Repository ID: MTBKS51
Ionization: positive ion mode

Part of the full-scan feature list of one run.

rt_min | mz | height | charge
0.90 | 353.090 | 1.7e2 | -
0.91 | 323.077 | 1.6e2 | -
0.91 | 517.012 | 1.3e2 | -
0.92 | 263.018 | 4.1e2 | -
0.92 | 117.075 | 1.6e2 | -
0.93 | 382.085 | 6.1e2 | -
0.93 | 383.084 | 4.7e2 | 1
0.93 | 723.204 | 4.6e2 | 1
0.93 | 543.134 | 3.7e2 | -
0.93 | 325.115 | 3.1e2 | -
0.93 | 490.180 | 2.6e2 | -
0.93 | 127.041 | 2.0e2 | -
0.93 | 783.234 | 1.6e2 | -
0.93 | 360.155 | 1.5e2 | -
0.93 | 145.051 | 1.4e2 | -
0.93 | 343.124 | 1.4e2 | -
0.94 | 664.122 | 3.6e2 | -
0.94 | 310.099 | 1.8e2 | -
0.94 | 786.101 | 1.6e2 | -
0.94 | 808.089 | 1.4e2 | -
0.94 | 245.099 | 1.2e2 | -
0.97 | 465.969 | 3.6e2 | 1
1.18 | 141.961 | 1.2e2 | -
1.30 | 118.087 | 2.1e2 | -
1.32 | 348.062 | 1.5e2 | -
1.46 | 308.081 | 1.9e3 | -
1.46 | 309.098 | 4.9e2 | -
1.46 | 1004.235 | 1.6e2 | 1
1.46 | 735.094 | 1.2e2 | 1
1.47 | 310.094 | 3.3e2 | 1
1.48 | 179.050 | 3.1e2 | 1
1.48 | 233.062 | 1.2e2 | -
1.69 | 130.037 | 1.7e2 | -
1.69 | 348.055 | 1.3e2 | -
1.70 | 148.045 | 1.8e2 | 1
1.70 | 292.088 | 1.5e2 | 1
1.72 | 310.099 | 2.0e2 | -
1.72 | 443.975 | 1.4e2 | 1
1.72 | 363.009 | 1.3e2 | -
1.73 | 386.940 | 1.2e2 | -
1.84 | 332.135 | 7.2e2 | -
1.89 | 307.082 | 2.1e2 | 2
1.89 | 182.083 | 1.6e2 | -
1.95 | 141.961 | 1.4e2 | -
1.98 | 132.102 | 2.4e2 | -
2.01 | 121.065 | 2.9e2 | 1
2.07 | 132.102 | 2.5e2 | 1
2.09 | 113.966 | 1.4e2 | -
2.18 | 180.090 | 1.7e2 | -
2.20 | 158.964 | 1.7e2 | -
2.24 | 721.077 | 1.6e2 | -
2.25 | 132.045 | 1.5e3 | -
2.25 | 294.102 | 1.4e3 | 1
2.25 | 667.159 | 1.2e3 | 1
2.25 | 374.061 | 4.0e2 | 1
2.25 | 1094.134 | 2.7e2 | 1
2.25 | 133.053 | 1.9e2 | -
2.25 | 1040.218 | 1.9e2 | 1
2.25 | 134.047 | 1.6e2 | -
2.26 | 747.119 | 2.8e2 | 1
2.26 | 1095.132 | 1.4e2 | -
2.26 | 720.076 | 1.2e2 | -
2.27 | 316.006 | 1.9e2 | -
2.27 | 691.119 | 1.7e2 | 1
2.27 | 347.016 | 2.8e2 | -
2.28 | 427.981 | 2.2e2 | -
2.28 | 348.023 | 1.8e2 | -
2.31 | 538.135 | 4.0e2 | -
2.41 | 180.068 | 2.3e2 | -
2.42 | 226.070 | 7.9e2 | -
2.43 | 568.173 | 3.6e2 | -
2.43 | 360.138 | 1.3e2 | -
2.43 | 381.065 | 1.3e2 | -
2.44 | 552.179 | 3.8e2 | 1
2.44 | 303.994 | 1.8e2 | -
2.44 | 396.021 | 1.4e2 | -
2.44 | 164.073 | 1.3e2 | -
2.44 | 397.028 | 1.2e2 | -
2.56 | 240.051 | 4.8e2 | 1
2.57 | 166.084 | 6.4e2 | -
2.57 | 120.079 | 5.0e2 | -
2.57 | 167.093 | 1.2e2 | -
2.65 | 384.117 | 1.2e2 | -
2.76 | 125.026 | 1.3e2 | -
2.83 | 238.095 | 4.7e2 | -
2.83 | 400.148 | 4.5e2 | 1
2.83 | 188.112 | 2.7e2 | 1
2.83 | 453.060 | 1.7e2 | -
2.91 | 192.143 | 4.0e2 | -
2.93 | 146.065 | 3.4e2 | -
2.93 | 361.031 | 2.0e2 | -
3.02 | 113.965 | 1.5e2 | -
3.03 | 239.150 | 1.4e2 | -
3.13 | 392.151 | 2.3e2 | 1
3.15 | 334.038 | 1.4e2 | 1
3.24 | 188.071 | 3.5e2 | 1
3.25 | 205.101 | 1.5e2 | -
3.34 | 252.107 | 1.5e3 | -
3.34 | 467.078 | 3.0e2 | 1
3.35 | 414.159 | 2.4e3 | -
